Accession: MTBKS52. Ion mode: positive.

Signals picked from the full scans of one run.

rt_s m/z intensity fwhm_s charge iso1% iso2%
319 522.246 2.8e1 4 - - -
319 546.046 2.3e1 3 - - -
319 448.031 7.1e0 5 - - -
320 469.040 2.2e1 6 - - -
320 169.976 1.7e1 3 - - -
323 110.020 1.4e1 6 - - -
323 100.509 1.4e1 12 - - -
323 236.938 9.3e0 7 - - -
323 145.929 1.7e1 6 - - -
324 182.983 1.4e1 5 - - -
325 139.987 1.9e1 2 - - -
326 156.968 2.0e1 5 - - -
326 102.012 1.1e1 11 - - -
326 775.181 1.5e1 3 - - -
326 114.970 1.2e1 11 - - -
327 141.961 4.5e1 12 - - -
328 111.519 7.1e0 7 - - -
329 719.227 4.4e1 4 - - -
330 111.985 2.9e1 39 - - -
330 509.141 1.8e1 3 - - -
330 744.198 5.0e1 3 - - -
331 179.080 8.1e0 5 - - -
331 963.271 2.0e1 4 - - -
332 829.166 1.4e1 6 - - -
332 760.214 1.3e1 4 - - -
332 117.943 1.1e1 5 - - -
332 746.207 4.2e1 3 - - -
332 755.245 2.9e1 3 - - -
332 714.200 1.8e1 2 - - -
333 588.078 8.1e0 4 - - -
333 149.958 6.9e0 4 - - -
333 518.175 9.1e0 7 - - -
334 835.247 3.3e1 5 - - -
335 557.159 5.0e1 3 - - -
335 715.183 2.3e1 5 - - -
335 130.010 1.5e1 8 - - -
335 606.205 8.1e0 3 - - -
336 112.017 2.9e1 13 - - -
336 143.962 8.1e0 3 - - -
336 117.934 8.1e0 6 - - -
